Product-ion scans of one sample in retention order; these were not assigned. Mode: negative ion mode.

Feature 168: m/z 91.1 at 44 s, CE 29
Ion m/z      Height
=========================
90.7         100
88.7         2

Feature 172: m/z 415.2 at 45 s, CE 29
Ion m/z      Height
=========================
397.2        27
323.1        22
305.2        38
287.1        32
280.9        7
263.1        22
253.9        6
253.0        82
245.2        5
236.1        8
234.9        100
221.0        22
178.9        99
160.8        34
148.9        4
142.9        35
130.9        8
124.8        19

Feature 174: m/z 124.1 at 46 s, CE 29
Ion m/z      Height
=========================
123.8        10
104.9        7
91.8         3
79.6         83
61.8         100

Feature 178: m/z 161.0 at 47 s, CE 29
Ion m/z      Height
=========================
141.8        2
129.8        3
116.7        100

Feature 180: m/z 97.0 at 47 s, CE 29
Ion m/z      Height
=========================
96.7         100
52.7         2

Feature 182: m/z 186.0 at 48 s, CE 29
Ion m/z      Height
=========================
169.0        9
167.9        95
166.8        100
165.9        42
148.9        15
147.9        51
146.9        49
145.8        14
134.8        13
123.9        48
123.0        17
121.8        14
116.9        14
115.9        16
92.9         16
91.7         22
90.7         15
89.8         8

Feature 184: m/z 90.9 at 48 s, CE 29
Ion m/z      Height
=========================
90.8         100
89.8         11

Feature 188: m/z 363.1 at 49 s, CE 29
Ion m/z      Height
=========================
346.2        2
302.9        87
302.3        14
273.1        11
272.5        5
242.9        100

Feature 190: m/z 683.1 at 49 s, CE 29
Ion m/z      Height
=========================
341.1        100

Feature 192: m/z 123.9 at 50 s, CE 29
Ion m/z      Height
=========================
123.9        17
106.0        2
104.8        9
103.9        5
91.7         6
79.6         67
61.6         100

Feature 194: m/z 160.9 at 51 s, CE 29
Ion m/z      Height
=========================
130.9        3
116.8        100
112.8        2

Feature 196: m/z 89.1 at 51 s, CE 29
Ion m/z      Height
=========================
88.8         100
87.7         22

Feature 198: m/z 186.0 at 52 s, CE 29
Ion m/z      Height
=========================
169.0        22
167.9        91
166.9        100
166.0        40
149.0        13
147.9        57
147.0        53
145.8        15
142.0        21
140.8        13
134.9        12
124.9        19
123.7        50
122.8        23
115.9        13
92.8         14
91.7         19
90.8         21

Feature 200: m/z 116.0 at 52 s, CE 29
Ion m/z      Height
=========================
115.8        100
97.0         1
72.9         1

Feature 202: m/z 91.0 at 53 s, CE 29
Ion m/z      Height
=========================
90.7         100
88.9         1
70.9         1
60.9         1
60.0         1

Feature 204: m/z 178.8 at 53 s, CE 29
Ion m/z      Height
=========================
179.0        3
160.8        79
149.9        3
148.8        5
142.7        41
134.9        100
134.3        30
130.8        9
129.8        4
118.8        22
116.7        3
113.0        7
106.6        3
100.9        2
88.7         21
86.6         11
70.7         3

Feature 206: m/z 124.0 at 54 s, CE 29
Ion m/z      Height
=========================
123.8        24
105.8        4
104.8        15
103.8        6
92.9         2
91.7         3
79.9         44
79.2         35
61.7         100

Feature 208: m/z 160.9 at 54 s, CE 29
Ion m/z      Height
=========================
160.9        4
133.0        4
130.9        4
116.7        100
100.8        4
88.9         2
72.8         2

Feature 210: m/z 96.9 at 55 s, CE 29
Ion m/z      Height
=========================
96.8         100
52.7         3

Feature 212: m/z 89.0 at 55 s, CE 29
Ion m/z      Height
=========================
88.8         100
87.9         25

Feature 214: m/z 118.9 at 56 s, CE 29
Ion m/z      Height
=========================
118.8        100
100.9        13
99.9         5
89.9         3
88.7         2
86.8         3
74.7         49
73.7         21
71.8         4
58.6         10

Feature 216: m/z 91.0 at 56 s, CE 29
Ion m/z      Height
=========================
90.8         100
76.9         1
61.1         1
59.9         1

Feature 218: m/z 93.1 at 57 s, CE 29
Ion m/z      Height
=========================
92.7         100
73.7         1
60.8         1

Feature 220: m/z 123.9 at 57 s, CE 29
Ion m/z      Height
=========================
123.9        32
105.9        4
104.9        19
103.8        5
92.0         3
79.7         72
79.1         18
61.8         100

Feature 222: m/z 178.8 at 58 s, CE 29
Ion m/z      Height
=========================
160.9        50
160.0        3
158.8        2
151.0        3
149.1        2
142.9        26
134.9        100
134.1        20
130.9        11
118.7        14
116.8        3
112.8        5
106.8        2
88.8         16
86.8         5

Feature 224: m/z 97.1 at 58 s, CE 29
Ion m/z      Height
=========================
96.7         100
52.7         3

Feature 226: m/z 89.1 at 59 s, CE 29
Ion m/z      Height
=========================
88.8         100
74.9         1

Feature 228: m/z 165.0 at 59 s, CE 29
Ion m/z      Height
=========================
164.9        36
149.9        16
148.9        71
146.9        33
137.0        100
136.3        45
134.0        28
133.0        45
120.8        69
118.9        18
102.9        22
101.8        83
101.1        34
92.7         47
86.8         14
75.8         17
74.7         25
73.7         26

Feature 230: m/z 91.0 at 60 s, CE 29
Ion m/z      Height
=========================
90.7         100
73.9         1
60.0         1

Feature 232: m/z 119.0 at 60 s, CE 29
Ion m/z      Height
=========================
118.9        100
100.9        16
94.8         2
92.0         3
90.9         6
88.7         2
86.9         1
76.9         3
74.6         42
73.7         9
58.8         5

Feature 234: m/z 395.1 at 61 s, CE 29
Ion m/z      Height
=========================
377.1        5
352.1        17
351.0        98
315.1        2
242.0        6
240.9        100
153.9        5
152.9        73

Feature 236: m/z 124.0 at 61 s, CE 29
Ion m/z      Height
=========================
123.9        52
105.8        9
104.9        21
103.9        10
93.0         7
91.7         4
79.6         87
61.7         100
59.9         2

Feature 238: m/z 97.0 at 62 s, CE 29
Ion m/z      Height
=========================
96.8         100
52.8         3

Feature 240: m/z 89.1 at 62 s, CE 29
Ion m/z      Height
=========================
88.8         100
76.0         1

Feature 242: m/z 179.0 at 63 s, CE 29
Ion m/z      Height
=========================
161.0        26
159.0        2
142.9        10
134.7        100
134.1        6
130.9        4
130.1        2
118.8        8
116.8        3
112.9        6
88.8         8
86.7         3

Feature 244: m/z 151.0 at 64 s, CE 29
Ion m/z      Height
=========================
150.8        100
133.0        1
121.9        1
107.0        1
99.8         2

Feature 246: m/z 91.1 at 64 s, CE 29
Ion m/z      Height
=========================
90.7         100
72.9         1
58.9         1

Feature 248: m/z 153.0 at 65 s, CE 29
Ion m/z      Height
=========================
152.9        100
134.1        2
133.0        1
108.8        1
100.9        8
99.9         8
51.8         40
50.8         18

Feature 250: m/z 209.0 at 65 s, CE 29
Ion m/z      Height
=========================
208.8        92
190.9        100

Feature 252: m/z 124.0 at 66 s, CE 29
Ion m/z      Height
=========================
123.8        23
105.9        3
104.9        12
103.8        4
92.8         3
91.8         6
79.8         56
79.2         17
61.8         100
61.1         4

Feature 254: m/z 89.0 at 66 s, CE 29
Ion m/z      Height
=========================
88.7         100
87.8         15

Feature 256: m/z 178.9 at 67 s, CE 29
Ion m/z      Height
=========================
179.0        10
160.8        23
148.9        2
142.9        12
135.9        4
134.8        100
118.8        8
116.9        3
112.9        2
88.8         8

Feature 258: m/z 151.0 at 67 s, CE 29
Ion m/z      Height
=========================
150.9        100
135.9        2
133.1        4
132.1        2
122.8        1
121.8        3
118.9        3
107.9        1
106.9        1
99.7         17

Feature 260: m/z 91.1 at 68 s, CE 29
Ion m/z      Height
=========================
90.7         100
88.9         1
76.1         1
72.9         1
60.0         1

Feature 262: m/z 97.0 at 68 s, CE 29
Ion m/z      Height
=========================
96.7         100
52.7         3

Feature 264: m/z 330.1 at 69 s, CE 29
Ion m/z      Height
=========================
286.1        3
271.1        13
270.0        100
241.9        4
226.0        10
197.9        3
159.0        3
157.0        3
151.8        2

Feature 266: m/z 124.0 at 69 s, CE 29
Ion m/z      Height
=========================
124.0        46
105.8        4
104.9        23
103.9        10
96.7         2
92.6         3
91.8         4
79.6         95
61.7         100

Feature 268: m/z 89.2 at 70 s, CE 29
Ion m/z      Height
=========================
88.8         100
76.0         1
61.0         1

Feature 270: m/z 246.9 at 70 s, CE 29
Ion m/z      Height
=========================
203.0        100
161.0        38

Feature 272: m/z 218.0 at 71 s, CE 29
Ion m/z      Height
=========================
120.8        100

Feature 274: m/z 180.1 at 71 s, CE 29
Ion m/z      Height
=========================
179.9        33
164.0        10
162.8        100
161.9        2
161.0        4
136.0        13
135.1        3
118.8        13
92.9         11

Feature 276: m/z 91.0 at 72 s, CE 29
Ion m/z      Height
=========================
90.7         100
89.1         1
72.9         1

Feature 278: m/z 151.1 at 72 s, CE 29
Ion m/z      Height
=========================
150.9        100
135.9        5
133.9        4
132.9        78
131.1        3
123.0        2
121.9        9
107.9        2
106.9        7
100.9        2
99.8         16
89.0         2
50.8         2

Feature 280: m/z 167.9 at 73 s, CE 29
Ion m/z      Height
=========================
148.0        58
123.9        100

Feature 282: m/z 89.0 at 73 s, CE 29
Ion m/z      Height
=========================
88.7         100
70.9         1

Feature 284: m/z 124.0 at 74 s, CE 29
Ion m/z      Height
=========================
123.8        36
105.8        4
104.8        14
103.9        4
91.8         3
79.5         87
61.6         100

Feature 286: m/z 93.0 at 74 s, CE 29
Ion m/z      Height
=========================
92.7         100
73.7         1
63.9         1

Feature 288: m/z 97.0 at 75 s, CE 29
Ion m/z      Height
=========================
96.7         100
52.7         3

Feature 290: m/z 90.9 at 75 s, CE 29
Ion m/z      Height
=========================
90.8         100
70.9         1
61.0         1
59.9         1

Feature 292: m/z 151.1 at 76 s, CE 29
Ion m/z      Height
=========================
151.0        100
135.9        3
133.7        1
132.9        18
132.0        3
124.1        1
122.8        1
122.0        10
120.8        1
118.9        2
107.9        2
106.9        2
105.9        1
99.9         16
99.0         1
88.9         1
50.8         3

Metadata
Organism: Nicotiana tabacum
Method: LC-MS negative ion mode, Thermo LTQ
Strain: White Burley
Material: leaf
Study: M-CMV infected Nicotiana tabacum
